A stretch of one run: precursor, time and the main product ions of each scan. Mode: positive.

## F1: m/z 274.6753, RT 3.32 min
70.0630 20
86.0936 100
112.0835 51
116.0658 18
120.0756 42
130.0920 18
175.1156 77
253.1599 41
271.1684 28
273.1611 22

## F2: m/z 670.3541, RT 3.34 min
129.0988 75
200.0981 98
201.0822 100
216.0928 75
216.1290 57
226.1132 88
354.2063 66
425.2426 46
530.2810 74
643.3630 71

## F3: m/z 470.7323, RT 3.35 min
136.0722 92
145.0245 21
147.0399 41
177.0499 100
183.1440 33
204.0971 48
234.1080 27
292.1953 36
299.1308 19
322.2053 26

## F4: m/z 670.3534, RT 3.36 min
129.0986 76
200.0979 100
201.0823 94
216.0925 75
216.1291 62
226.1137 92
354.2056 64
425.2417 46
530.2814 66
643.3628 74

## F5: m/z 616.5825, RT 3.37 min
129.0986 100
200.0983 42
201.0830 50
216.1288 64
218.1091 24
226.1127 45
315.1956 46
354.2067 34
425.2410 32
428.2768 32

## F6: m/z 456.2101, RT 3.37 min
120.0776 45
129.0987 100
167.0777 54
185.0880 55
217.0332 22
217.1286 24
226.1499 43
233.0901 28
310.1687 26
407.2209 26

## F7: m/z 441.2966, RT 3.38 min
70.0634 12
86.0944 14
147.0398 22
183.1438 100
184.1483 14
199.1744 9
204.0972 6
211.1392 33
212.1420 9
231.1641 9

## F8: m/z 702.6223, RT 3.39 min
129.0985 29
130.0463 88
147.0724 100
173.1242 77
201.1186 33
216.0932 17
226.1133 46
354.2058 37
425.2413 28
524.3076 23

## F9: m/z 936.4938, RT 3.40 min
173.1241 16
226.1131 18
354.2056 23
524.3062 14
732.4145 24
732.9155 19
781.9492 30
782.4494 25
843.4734 13
936.4938 100

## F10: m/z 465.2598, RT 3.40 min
86.0929 23
110.0677 21
120.0766 31
129.0623 10
129.0970 16
136.0718 100
137.0745 10
156.0736 10
193.0917 26
233.1243 9

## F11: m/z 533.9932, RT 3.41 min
103.0501 16
120.0770 100
129.0985 49
166.0837 19
239.1470 17
240.1281 21
267.1260 14
357.2171 14
470.2959 10
532.2717 12

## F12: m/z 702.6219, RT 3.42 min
129.0986 33
130.0461 95
147.0723 100
173.1238 91
201.1181 36
216.0924 20
226.1129 51
354.2051 35
425.2412 30
524.3086 22

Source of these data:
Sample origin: Mus musculus
Acquired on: impact
Study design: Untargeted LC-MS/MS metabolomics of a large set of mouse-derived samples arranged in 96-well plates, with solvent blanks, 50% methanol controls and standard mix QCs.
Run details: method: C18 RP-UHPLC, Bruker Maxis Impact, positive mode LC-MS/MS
